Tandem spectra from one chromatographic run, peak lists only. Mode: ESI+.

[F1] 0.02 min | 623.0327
#	m/z	интенсивность
1	540.0056	100
2	623.0315	100
3	477.9885	40
4	558.0161	37
5	475.9938	27
6	393.9712	22
7	455.9862	21
8	413.9727	16
9	415.9667	14
10	541.0064	14

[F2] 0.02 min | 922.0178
#	m/z	интенсивность
1	922.0171	100
2	301.1464	4
3	622.0267	4
4	188.9615	4
5	435.2402	4
6	319.9273	3

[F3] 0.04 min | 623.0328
#	m/z	интенсивность
1	540.0068	100
2	623.0322	90
3	477.9875	45
4	558.0186	34
5	475.9941	26
6	393.9728	21
7	455.9858	20
8	415.9729	15
9	413.9784	14
10	541.0073	12

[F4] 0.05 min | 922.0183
#	m/z	интенсивность
1	922.0118	100
2	789.9578	5
3	464.9294	3
4	677.9866	3
5	560.8727	3
6	303.2218	3

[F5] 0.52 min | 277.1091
#	m/z	интенсивность
1	277.1111	100
2	209.0749	65
3	208.0628	13
4	210.0707	13
5	216.1167	12
6	205.0663	10
7	246.0926	10
8	161.0935	9
9	136.0845	9
10	191.0699	8

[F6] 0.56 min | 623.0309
#	m/z	интенсивность
1	540.0056	100
2	623.0331	95
3	477.9879	41
4	558.0143	35
5	393.9689	28
6	455.9888	28
7	475.9892	24
8	413.9773	21
9	331.9509	14
10	415.9743	13

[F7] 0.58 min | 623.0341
#	m/z	интенсивность
1	540.0046	100
2	623.0324	86
3	477.9917	42
4	475.9962	34
5	558.0170	32
6	393.9737	27
7	455.9894	18
8	413.9763	17
9	541.0154	17
10	415.9725	16

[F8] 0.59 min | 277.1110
#	m/z	интенсивность
1	277.1121	100
2	209.0783	30
3	236.0846	17
4	163.1020	15
5	216.1293	12
6	246.0970	12
7	149.0250	12
8	161.1006	11
9	205.0734	10
10	213.1164	10

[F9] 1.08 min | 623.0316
#	m/z	интенсивность
1	540.0055	100
2	623.0311	92
3	477.9881	45
4	558.0174	34
5	475.9950	26
6	393.9699	25
7	455.9846	17
8	413.9766	16
9	415.9716	14
10	331.9524	14

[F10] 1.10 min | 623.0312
#	m/z	интенсивность
1	540.0071	100
2	623.0342	81
3	477.9895	38
4	558.0173	37
5	393.9704	22
6	475.9948	22
7	455.9882	19
8	413.9757	15
9	415.9736	14
10	331.9529	12

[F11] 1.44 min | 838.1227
#	m/z	интенсивность
1	622.0315	100
2	623.0264	18
3	217.0822	14
4	144.0837	12
5	145.0883	11
6	218.1051	10
7	217.0478	7
8	643.9835	6
9	215.0882	6
10	217.1519	5

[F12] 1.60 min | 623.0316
#	m/z	интенсивность
1	540.0052	100
2	623.0328	82
3	477.9860	40
4	558.0183	31
5	393.9706	26
6	475.9931	24
7	455.9855	22
8	413.9783	17
9	415.9719	16
10	331.9536	13

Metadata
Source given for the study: animalia
Acquired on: maXis
Preparation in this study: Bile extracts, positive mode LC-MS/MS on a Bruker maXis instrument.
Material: bile
Method: positive mode LC-MS/MS, maXis
Study: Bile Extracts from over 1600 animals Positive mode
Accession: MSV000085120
